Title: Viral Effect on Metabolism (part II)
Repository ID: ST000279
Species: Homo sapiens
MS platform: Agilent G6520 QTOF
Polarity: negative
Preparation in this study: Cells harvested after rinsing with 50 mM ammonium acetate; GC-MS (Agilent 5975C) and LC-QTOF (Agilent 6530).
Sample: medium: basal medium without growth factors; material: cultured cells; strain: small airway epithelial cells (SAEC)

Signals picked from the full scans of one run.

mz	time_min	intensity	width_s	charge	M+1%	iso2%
204.913	32.79	1.1e3	49	-	-	-
192.069	32.81	1.3e3	97	-	-	-
234.048	32.83	1.4e3	98	-	-	-
448.263	32.83	1.0e3	11	-	-	-
316.063	32.84	1.0e3	56	-	-	-
180.992	32.86	2.7e3	117	-	-	-
210.924	32.86	1.2e3	17	-	-	-
447.269	32.86	1.1e3	24	-	-	-
414.251	32.86	1.1e3	21	-	-	-
1015.984	32.86	1.1e3	99	-	-	-
281.248	32.89	2.3e3	184	-	-	-
156.955	32.89	1.1e3	10	-	-	-
186.975	32.91	1.2e3	73	-	-	-
407.278	32.91	1.1e3	21	1	34	-
271.083	32.93	2.9e3	284	-	-	-
351.094	32.93	1.8e3	95	-	-	-
194.934	32.93	1.5e3	18	-	-	-
291.101	32.93	1.4e3	35	-	-	-
894.945	32.93	1.3e3	85	-	-	-
210.928	32.94	1.3e3	18	-	-	-
284.267	32.96	3.3e3	350	-	-	-
230.990	32.96	3.0e3	59	-	-	-
208.934	32.96	1.9e3	28	-	-	-
248.050	32.96	1.6e3	26	-	-	-
997.014	32.96	1.3e3	171	-	-	-
237.090	32.98	1.5e3	14	-	-	-
365.110	32.98	1.4e3	42	-	-	-
220.063	32.98	1.3e3	11	-	-	-
867.003	32.98	1.0e3	96	-	-	-
969.001	32.99	1.4e3	193	-	-	-
263.102	32.99	1.0e3	21	-	-	-
225.080	33.01	2.3e3	244	-	-	-
261.057	33.01	2.0e3	29	-	-	-
115.076	33.03	2.0e3	238	-	-	-
271.016	33.03	1.5e3	4	-	-	-
325.184	33.03	1.4e3	77	-	-	-
330.983	33.04	2.7e3	52	-	-	-
258.921	33.04	1.3e3	31	-	-	-
605.996	33.04	1.2e3	90	-	-	-
194.984	33.04	1.0e3	19	-	-	-
237.092	33.08	1.4e3	8	-	-	-
311.168	33.08	1.3e3	33	-	-	-
844.946	33.09	1.4e3	160	-	-	-
194.056	33.09	1.2e3	14	-	-	-
196.996	33.09	1.0e3	26	-	-	-
263.041	33.11	2.4e3	30	-	-	-
337.235	33.11	1.6e3	21	-	-	-
135.971	33.11	1.2e3	132	-	-	-
253.217	33.13	2.5e3	165	-	-	-
344.985	33.13	1.3e3	12	-	-	-
334.145	33.13	1.1e3	17	-	-	-
444.970	33.14	1.6e3	21	-	-	-
365.264	33.14	1.3e3	17	-	-	-
480.967	33.14	1.2e3	7	-	-	-
794.949	33.16	1.4e3	131	-	-	-
204.913	33.18	1.2e3	21	-	-	-
318.148	33.18	1.1e3	29	-	-	-
407.275	33.18	1.1e3	14	-	-	-
215.048	33.23	1.8e3	6	-	-	-
261.071	33.23	1.6e3	6	-	-	-
210.940	33.23	1.3e3	5	-	-	-
313.002	33.23	1.3e3	6	-	-	-
262.087	33.24	1.4e3	4	-	-	-
234.062	33.24	1.3e3	6	-	-	-
156.959	33.24	1.0e3	9	-	-	-
204.925	33.24	1.0e3	6	-	-	-
205.065	33.26	2.5e3	5	-	-	-
275.120	33.26	2.3e3	4	-	-	-
235.194	33.26	2.0e3	6	-	-	-
116.970	33.26	1.9e3	4	-	-	-
122.976	33.26	1.8e3	4	-	-	-
286.927	33.26	1.5e3	6	-	-	-
165.032	33.26	1.5e3	6	-	-	-
581.395	33.26	1.4e3	4	-	-	-
194.949	33.26	1.3e3	4	-	-	-
416.290	33.26	1.2e3	4	-	-	-
188.949	33.26	1.0e3	5	-	-	-
136.946	33.28	3.0e3	4	-	-	-
231.003	33.28	2.9e3	5	-	-	-
171.150	33.28	2.2e3	6	-	-	-
263.057	33.28	2.0e3	5	-	-	-
211.077	33.28	1.7e3	6	-	-	-
174.070	33.28	1.6e3	6	-	-	-
307.029	33.28	1.5e3	6	-	-	-
494.994	33.28	1.4e3	4	-	-	-
794.986	33.28	1.4e3	4	-	-	-
352.054	33.28	1.1e3	4	-	-	-
59.019	33.29	2.9e3	4	-	-	-
281.000	33.29	2.8e3	4	-	-	-
138.949	33.29	1.7e3	4	-	-	-
173.969	33.29	1.6e3	6	-	-	-
594.992	33.29	1.6e3	4	-	-	-
174.969	33.29	1.4e3	6	-	-	-
285.266	33.33	1.1e3	12	-	-	-
199.169	33.34	1.8e3	12	-	-	-
881.027	33.34	1.5e3	4	-	-	-
419.236	33.34	1.1e3	8	-	-	-
210.925	33.36	1.1e3	7	-	-	-
248.051	33.38	1.7e3	23	-	-	-
194.938	33.38	1.4e3	21	-	-	-
199.170	33.39	1.7e3	40	-	-	-
271.018	33.41	1.4e3	10	-	-	-
347.015	33.41	1.0e3	9	-	-	-
263.100	33.44	1.0e3	16	-	-	-
174.059	33.46	1.9e3	63	-	-	-
325.021	33.48	3.6e3	10	-	-	-
230.990	33.48	2.7e3	9	-	-	-
341.027	33.48	1.2e3	10	-	-	-
291.100	33.49	1.2e3	16	-	-	-
174.957	33.51	1.4e3	16	-	-	-
325.182	33.51	1.2e3	10	-	-	-
192.070	33.51	1.2e3	27	-	-	-
345.088	33.53	1.7e3	68	-	-	-
344.991	33.54	1.5e3	30	-	-	-
165.021	33.56	1.3e3	50	-	-	-
258.922	33.56	1.2e3	24	-	-	-
318.147	33.58	1.1e3	49	-	-	-
407.277	33.59	1.1e3	92	-	-	-
196.994	33.61	1.0e3	10	-	-	-
230.990	33.63	3.2e3	28	-	-	-
330.983	33.63	2.5e3	33	1	17	-
263.044	33.63	2.4e3	7	-	-	-
325.187	33.63	1.3e3	8	-	-	-
275.105	33.64	1.8e3	25	-	-	-
269.043	33.64	1.3e3	51	-	-	-
334.143	33.64	1.2e3	28	-	-	-
119.136	33.69	1.4e3	11	-	-	-
210.925	33.69	1.3e3	13	-	-	-
327.015	33.71	1.9e3	67	-	-	-
416.266	33.71	1.4e3	27	-	-	-
176.983	33.73	1.1e3	32	-	-	-
316.063	33.73	1.0e3	27	-	-	-
352.036	33.76	1.0e3	41	-	-	-
194.057	33.78	1.4e3	29	-	-	-
263.097	33.78	1.0e3	10	-	-	-
325.182	33.79	2.3e3	6	-	-	-
248.047	33.79	1.9e3	15	-	-	-
275.105	33.79	1.9e3	23	-	-	-
882.998	33.79	1.9e3	5	-	-	-
297.150	33.79	1.4e3	10	-	-	-
365.108	33.81	1.4e3	44	-	-	-
480.968	33.81	1.3e3	83	-	-	-
461.292	33.83	1.0e3	39	-	-	-
258.924	33.84	1.3e3	16	-	-	-
447.271	33.88	1.2e3	49	-	-	-
210.926	33.88	1.1e3	11	-	-	-
220.065	33.91	1.4e3	96	-	-	-
1177.239	33.93	2.5e3	9	1	24	-
291.103	33.93	1.4e3	29	-	-	-
279.233	33.93	1.4e3	8	-	-	-
196.994	33.93	1.2e3	23	-	-	-
330.983	33.94	2.5e3	39	-	-	-
269.248	33.94	2.1e3	18	-	-	-
339.199	33.94	1.3e3	25	-	-	-
248.051	33.96	1.9e3	7	-	-	-
125.007	33.96	1.9e3	15	-	-	-
365.265	33.96	1.8e3	13	1	35	-
194.937	33.96	1.4e3	34	-	-	-
285.268	33.96	1.2e3	13	-	-	-
305.024	33.96	1.1e3	10	-	-	-
307.012	33.98	2.0e3	36	-	-	-
367.356	33.98	1.0e3	8	-	-	-
334.141	34.01	1.0e3	49	-	-	-
263.040	34.03	2.3e3	27	-	-	-
237.090	34.06	1.3e3	64	-	-	-
607.381	34.06	1.3e3	60	-	-	-
276.049	34.08	1.2e3	48	-	-	-
262.074	34.09	1.6e3	66	-	-	-
117.000	34.11	1.0e3	42	-	-	-
334.145	34.18	1.2e3	48	-	-	-
276.047	34.18	1.0e3	8	-	-	-
316.064	34.19	1.0e3	58	-	-	-
354.856	34.19	1.0e3	11	-	-	-
258.919	34.21	1.1e3	19	-	-	-
248.048	34.23	1.8e3	11	-	-	-
307.009	34.24	1.7e3	12	-	-	-
271.021	34.24	1.3e3	12	-	-	-
132.997	34.26	1.4e3	73	-	-	-
165.021	34.29	1.4e3	12	-	-	-
307.014	34.31	1.6e3	13	-	-	-
263.101	34.31	1.1e3	36	-	-	-
318.149	34.31	1.0e3	19	-	-	-
248.052	34.36	1.6e3	18	-	-	-
194.055	34.36	1.1e3	27	-	-	-
339.201	34.38	1.1e3	23	-	-	-
194.985	34.38	1.1e3	10	-	-	-
196.998	34.39	1.2e3	11	-	-	-
866.999	34.41	1.0e3	26	-	-	-
344.989	34.48	1.2e3	18	-	-	-
165.021	34.48	1.2e3	21	-	-	-
205.053	34.51	2.1e3	93	-	-	-
194.934	34.51	1.5e3	8	-	-	-
204.913	34.51	1.5e3	72	-	-	-
352.033	34.53	1.0e3	19	-	-	-
208.936	34.54	1.7e3	7	-	-	-
365.110	34.54	1.4e3	41	-	-	-
265.027	34.54	1.0e3	8	-	-	-
344.987	34.58	1.3e3	27	-	-	-
192.069	34.61	1.3e3	67	-	-	-
262.072	34.61	1.3e3	23	-	-	-
291.103	34.61	1.1e3	7	-	-	-
271.019	34.63	1.3e3	4	-	-	-
132.998	34.64	1.1e3	7	-	-	-
237.090	34.66	1.5e3	25	-	-	-
248.052	34.68	1.9e3	17	-	-	-
265.029	34.68	1.1e3	29	-	-	-
263.103	34.71	1.1e3	19	-	-	-
230.989	34.73	3.4e3	58	-	-	-
307.010	34.73	1.6e3	13	-	-	-
271.013	34.74	1.2e3	11	-	-	-
248.048	34.88	1.9e3	22	-	-	-
